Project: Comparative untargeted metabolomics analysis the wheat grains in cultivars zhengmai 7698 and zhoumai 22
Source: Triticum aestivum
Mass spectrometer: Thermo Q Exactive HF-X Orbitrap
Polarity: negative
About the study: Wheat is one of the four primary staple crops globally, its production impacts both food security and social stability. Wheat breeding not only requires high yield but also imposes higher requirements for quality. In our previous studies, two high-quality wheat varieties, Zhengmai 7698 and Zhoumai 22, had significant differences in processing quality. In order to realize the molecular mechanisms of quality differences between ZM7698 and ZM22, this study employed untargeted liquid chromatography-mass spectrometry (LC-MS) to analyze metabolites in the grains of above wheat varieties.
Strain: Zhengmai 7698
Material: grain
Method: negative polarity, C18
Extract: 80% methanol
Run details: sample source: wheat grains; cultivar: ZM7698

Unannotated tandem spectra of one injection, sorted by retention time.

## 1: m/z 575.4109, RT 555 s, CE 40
63.9341:71 133.0286:320 134.0374:108 155.8759:69 178.0278:70 214.1415:999
261.9185:69 279.2361:139 300.9996:245 406.4637:72 497.7729:63 507.2767:173
560.3868:125 575.4088:995

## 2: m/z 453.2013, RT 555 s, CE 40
112.9844:999 167.0869:22 180.9723:233 185.0778:27 223.1495:51 248.9603:388
256.2356:28 300.9958:41 316.9473:48 453.2015:341

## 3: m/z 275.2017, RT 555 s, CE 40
122.0669:29 206.9888:47 214.9954:43 226.9948:58 231.2139:51 235.0026:51
250.8950:30 254.9901:100 275.2017:999

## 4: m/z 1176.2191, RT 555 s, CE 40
114.8795:51 146.7067:54 213.4129:999 213.4381:121 300.7542:55 301.0030:270

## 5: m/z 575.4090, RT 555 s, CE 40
79.9080:66 80.9876:46 133.0283:320 213.7558:247 213.7765:422 213.7973:301
213.8239:103 213.8507:73 279.2371:183 300.9724:146 301.0134:106 507.2738:106
560.3946:169 575.4094:999

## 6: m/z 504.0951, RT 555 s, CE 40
78.9580:144 152.9952:28 168.0423:30 224.0693:91 279.2331:999

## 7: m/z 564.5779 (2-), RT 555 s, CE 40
78.9577:70 152.9949:25 168.0423:24 224.0692:93 279.2328:967 300.9992:34
504.3098:999

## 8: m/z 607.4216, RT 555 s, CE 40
101.0406:97 149.8636:107 175.0944:97 209.0397:102 213.0952:88 300.9929:999
301.0218:94

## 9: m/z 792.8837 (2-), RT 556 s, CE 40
112.9840:265 118.5404:132 217.7063:151 269.0289:187 288.2405:191 300.9661:689
301.0101:999 367.5735:179 711.4413:650

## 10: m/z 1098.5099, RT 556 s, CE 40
79.0415:196 112.9853:311 221.7737:257 300.9800:999 301.0362:355 711.4417:292

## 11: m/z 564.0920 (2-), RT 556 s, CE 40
78.9579:59 168.0416:22 216.8464:47 224.0694:98 279.2331:999 504.3102:977

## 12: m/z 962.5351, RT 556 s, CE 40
112.9855:999 125.1422:407 239.2870:385 301.0073:646 397.3813:403 563.5764:476
780.8932:449

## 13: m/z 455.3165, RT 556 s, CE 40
88.1244:55 107.0499:61 109.0647:517 112.9849:257 114.9895:75 152.9960:100
180.9743:53 186.1159:54 214.7623:54 248.9646:64 250.9685:87 300.9944:772
301.2593:164 313.8710:50 354.0146:53 409.3135:86 411.3324:97 455.3182:999

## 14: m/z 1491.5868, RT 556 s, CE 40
112.9840:319 138.1361:152 213.7480:495 213.7693:999 213.7902:714 213.8158:182
248.9583:233 300.9222:156 300.9718:938 301.0219:321 717.3282:252 1070.5889:141
1218.4789:141

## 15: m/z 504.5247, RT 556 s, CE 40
78.9578:144 152.9949:24 168.0419:34 224.0691:87 279.2329:999 300.9908:20

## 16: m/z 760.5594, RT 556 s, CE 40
214.1822:271 300.9434:423 301.0080:999 453.9934:343 510.3786:320 657.5701:364

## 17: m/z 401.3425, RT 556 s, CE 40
112.9856:51 161.9225:19 216.1223:173 256.9866:21 300.9990:47 320.9969:18
340.9851:19 359.3369:28 381.0121:21 401.3427:999

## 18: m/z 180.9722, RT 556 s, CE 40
71.0127:26 89.0242:22 101.0232:40 112.9845:999 149.0085:51

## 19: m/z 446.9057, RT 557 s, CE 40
81.0335:90 82.0373:23 118.9659:34 123.0440:249 124.0488:83 146.9603:473
174.9554:999 208.9791:49 215.8949:201 223.9149:21 225.0077:130 242.9435:462
300.9947:53 310.9360:81 348.8716:21

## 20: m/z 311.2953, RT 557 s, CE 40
118.9652:81 146.9603:571 149.0967:88 174.9311:30 174.9555:999 183.0140:23
242.9434:82 290.9883:21 300.9719:60 301.0167:36 311.2957:612

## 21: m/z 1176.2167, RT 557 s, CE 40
88.0948:246 112.9851:412 161.9487:277 251.1945:249 262.9571:258 300.9583:337
300.9954:999 311.2502:241 734.2609:242 875.6853:269

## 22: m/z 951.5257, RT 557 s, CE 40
83.0134:65 122.9847:60 149.0973:75 213.9812:999 221.1212:155 300.9960:291
397.7131:61 730.7200:72

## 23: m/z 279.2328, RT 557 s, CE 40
279.0096:5 279.1633:17 279.1849:27 279.2007:44 279.2330:999

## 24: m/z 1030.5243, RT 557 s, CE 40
112.9852:141 156.0616:83 230.2895:76 233.0022:75 242.1147:74 300.9906:999
716.1837:344

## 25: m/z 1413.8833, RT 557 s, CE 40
112.9838:198 116.9653:129 171.0338:118 284.7744:131 300.9572:404 301.0076:999
310.9771:134 638.6176:127 716.1349:235 716.3335:193 900.9634:130

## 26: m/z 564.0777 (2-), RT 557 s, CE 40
78.9578:67 224.0697:34 279.2329:438 300.9913:45 504.3098:999

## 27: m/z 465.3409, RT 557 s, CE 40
78.9585:21 205.1613:43 214.1034:305 219.2641:22 254.7303:26 272.7713:21
300.9957:89 319.9554:22 323.1722:36 337.1892:88 351.2024:28 421.4107:74
465.3404:999

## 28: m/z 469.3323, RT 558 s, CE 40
78.9585:21 112.9844:73 115.0025:12 152.9963:34 241.2174:126 248.9616:16
300.9663:32 301.0081:79 399.3321:22 425.3442:83 427.3245:25 469.3317:999

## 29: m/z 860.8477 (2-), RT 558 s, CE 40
215.1008:999 220.7345:89 300.9928:297 426.1124:103 683.8643:90 1117.3037:87
1400.2882:100 1490.7855:100

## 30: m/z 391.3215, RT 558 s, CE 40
61.0794:24 207.0085:30 213.9975:439 255.2376:26 266.9906:34 286.9957:33
300.9615:25 300.9959:118 388.8268:26 391.3227:999

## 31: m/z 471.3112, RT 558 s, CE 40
206.0609:114 227.1378:77 247.0059:77 300.9792:192 301.0155:101 303.7491:77
370.7653:78 409.3130:329 427.3212:659 453.2708:127 471.3149:999

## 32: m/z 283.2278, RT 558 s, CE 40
116.9960:184 132.9532:158 166.9931:207 179.9283:175 194.9891:229 214.9952:262
216.9911:342 222.9830:237 223.0045:195 237.2220:999 243.9536:142 262.9965:222
265.2199:183 266.9658:156

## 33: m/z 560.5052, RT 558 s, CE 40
250.9536:79 261.2249:101 295.9545:73 300.9604:114 301.0038:456 304.2701:288
512.4866:88 560.5043:999

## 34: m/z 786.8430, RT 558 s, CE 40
84.0791:257 300.9436:365 300.9959:999 472.9148:249 734.0027:279

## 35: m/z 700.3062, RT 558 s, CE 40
98.0850:76 112.9845:999 160.8291:91 173.9997:84 220.0408:199 220.0661:319
259.1062:98 300.9922:132 351.1364:94 369.8547:90 480.1537:95 531.8165:107
537.2546:112

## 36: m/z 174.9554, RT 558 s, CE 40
118.9651:314 146.9602:999 160.9760:50 174.9554:155

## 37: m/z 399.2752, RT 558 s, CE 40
52.0620:151 76.0679:150 78.9584:184 148.9194:193 194.9263:184 204.1723:161
233.1002:158 300.9959:999 356.7599:180 359.0020:181 378.9979:198

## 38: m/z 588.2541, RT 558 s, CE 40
78.9584:153 112.9845:513 140.0120:50 145.1353:49 180.9735:100 196.0391:106
213.9248:565 213.9511:226 248.9636:179 255.2051:61 255.2326:999 300.9918:241
316.9520:133 325.2749:51 353.9767:49 452.2790:834 520.2652:333

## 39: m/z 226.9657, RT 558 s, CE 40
70.9979:42 86.9932:83 92.9950:48 102.9875:128 114.9877:131 130.9827:731
140.9958:38 142.9917:118 152.9964:51 158.9778:999 163.0002:94 176.9967:27
178.9938:79 181.0728:30 187.0012:57 206.9895:88 207.0087:48 210.9751:71

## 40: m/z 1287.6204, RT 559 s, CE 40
109.0729:235 112.9838:386 130.1500:248 136.0043:236 150.1690:230 221.7981:254
300.9612:999 301.0246:891 384.1766:243 502.5043:310 724.2759:242 1065.3290:250
1192.3535:284 1220.6669:294

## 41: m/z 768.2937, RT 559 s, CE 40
78.9579:142 112.9847:127 168.0439:41 214.8820:117 214.9090:117 247.2068:22
279.2332:999 280.2365:438 281.2487:451 301.0067:43 329.9037:22 504.3119:30

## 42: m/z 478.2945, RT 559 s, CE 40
78.9585:62 281.2488:999 300.9791:103 478.2943:225

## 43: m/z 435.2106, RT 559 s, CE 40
78.9584:41 84.9368:29 120.8856:34 152.9959:66 160.0304:27 167.0895:116
188.7960:30 205.1615:47 300.9908:265 366.3600:29 419.1798:38 435.2101:999

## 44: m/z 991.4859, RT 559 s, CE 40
145.1243:142 158.8977:144 212.0406:130 300.9645:456 301.0074:999 712.4094:290
991.4950:276

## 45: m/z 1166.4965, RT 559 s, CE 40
93.9376:148 134.8266:181 174.8906:141 237.8350:173 300.9768:999 301.0185:250
495.5899:173 710.0471:226 710.1738:330 994.7837:197

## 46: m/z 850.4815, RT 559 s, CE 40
123.9576:340 225.8234:255 268.0313:315 300.9810:999 301.0370:242 342.1664:290
497.1447:303 527.2648:302 811.6113:314

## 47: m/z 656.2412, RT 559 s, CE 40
112.9851:246 121.1422:140 148.9471:157 196.0392:220 255.2328:963 300.9868:999
374.3965:142 452.2802:935 476.9303:181 520.2688:327 524.9521:158 636.2968:141

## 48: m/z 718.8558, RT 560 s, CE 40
50.0362:257 136.9339:322 150.8980:372 283.2576:319 293.8870:339 300.9694:843
301.0125:999 391.6989:325 521.7158:345 710.9517:622

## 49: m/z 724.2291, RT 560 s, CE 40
78.9581:191 225.8589:140 255.2372:428 300.9998:999 520.2675:164 710.7540:330

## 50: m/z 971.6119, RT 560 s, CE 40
123.0872:100 163.8939:124 212.1940:104 229.8379:108 255.2072:130 255.2367:344
300.9997:999 405.1071:111 417.4722:129 452.2845:451 711.7932:222 711.9153:165

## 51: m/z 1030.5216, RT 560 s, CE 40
75.0279:245 214.7633:326 235.0151:291 300.9587:593 301.0165:999 486.8896:345
504.3508:283 519.2976:323 711.9219:309

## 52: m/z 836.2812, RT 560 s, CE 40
100.9305:126 300.9612:290 301.0030:999 710.2004:246

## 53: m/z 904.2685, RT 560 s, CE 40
112.9849:160 217.9679:136 262.0643:121 300.9958:999 344.9207:130 523.3864:149
710.0905:226

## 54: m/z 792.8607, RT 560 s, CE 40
179.2066:208 300.9879:999 318.3935:246 554.8640:306

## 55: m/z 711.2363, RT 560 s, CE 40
78.9580:151 79.0662:138 152.9959:188 159.0177:125 279.2360:326 283.0891:130
300.9795:999 326.2863:133 365.0303:127 485.7632:134 507.2780:390 513.7625:122

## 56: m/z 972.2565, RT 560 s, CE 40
214.8650:999 255.2362:306 300.9764:145 452.2860:237 485.0959:78 663.7266:98

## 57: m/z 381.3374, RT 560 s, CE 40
50.9307:13 84.9047:17 96.9890:17 146.9601:29 174.9557:47 176.9593:28
300.9939:136 313.2729:23 335.3323:308 340.9818:28 360.9844:22 381.3382:999

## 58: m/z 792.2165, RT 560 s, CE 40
112.9858:290 232.2802:247 289.2485:267 300.9757:999 301.0173:513 614.7302:296

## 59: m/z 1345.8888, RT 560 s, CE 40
279.2325:501 281.7389:198 300.9128:162 300.9773:999 301.0359:377 381.7139:172
504.3115:270 766.5369:256

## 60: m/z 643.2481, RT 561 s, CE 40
118.9777:163 130.9124:136 152.9962:231 237.9404:160 279.2337:999 300.9828:322
507.2735:942 545.4143:137

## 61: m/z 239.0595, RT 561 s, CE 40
74.9897:45 91.0208:51 102.9557:180 149.0089:28 206.9973:22 216.2211:21
216.2470:32 218.9872:20 223.0281:999 239.0602:23

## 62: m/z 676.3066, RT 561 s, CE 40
62.3770:338 75.3758:182 84.4450:203 89.8566:187 112.9844:999 133.4960:194
149.2393:226 150.6003:203 217.5270:793 217.5536:822 219.4320:214 287.5019:203
521.0889:219 550.7784:208

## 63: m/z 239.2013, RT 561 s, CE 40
74.9897:48 91.0210:66 102.9556:203 149.0089:28 218.9876:25 223.0280:999
239.2014:578

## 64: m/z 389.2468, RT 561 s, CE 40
117.0849:114 242.0892:123 300.9815:999 301.0219:261 308.7104:132 368.9948:106

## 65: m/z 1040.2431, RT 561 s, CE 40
166.1213:250 300.9698:999 301.0246:428 711.0222:258

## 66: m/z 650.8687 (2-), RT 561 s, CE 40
94.2465:149 103.8092:159 108.0280:169 108.7787:148 146.9595:307 149.5618:185
164.7452:176 164.8295:179 174.9553:908 185.4150:168 242.9424:320 300.9924:999
310.9326:282 378.9191:267 671.4240:185 710.8813:256 762.6771:205

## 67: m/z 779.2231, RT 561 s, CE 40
54.9635:192 111.8984:208 152.9969:195 173.8571:208 220.8762:186 301.0041:999
507.2741:237 709.8374:351

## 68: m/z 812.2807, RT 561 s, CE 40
112.9857:125 217.2426:999 300.9944:272 557.6642:166 757.5060:128

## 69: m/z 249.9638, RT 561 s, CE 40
112.9846:999 113.9881:957 120.1364:41 152.1220:46 171.8364:36 181.9757:55
202.0029:42 205.1617:72 206.1652:59

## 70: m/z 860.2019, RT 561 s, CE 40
106.8966:142 138.0141:168 153.1920:139 300.9655:326 301.0071:999 390.0653:140
448.3047:148 613.9209:213 709.5750:390

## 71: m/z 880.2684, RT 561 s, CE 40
300.9668:794 301.0108:999 465.2779:205 465.9918:239 479.4849:205 529.1458:204
585.3297:228 709.7704:583

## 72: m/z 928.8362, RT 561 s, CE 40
285.1151:215 300.9290:181 300.9918:999 349.2487:213 542.9921:203 604.6423:213
709.6726:196

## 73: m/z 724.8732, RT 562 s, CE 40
78.9581:240 112.9858:534 152.9970:168 248.9651:175 255.2361:277 265.2197:217
300.9620:326 301.0041:999 520.2758:173 627.1138:183 709.8328:320 709.9545:231

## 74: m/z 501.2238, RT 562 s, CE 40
78.9579:459 152.9951:999 179.1756:25 214.0338:403 300.9800:103 433.2359:559
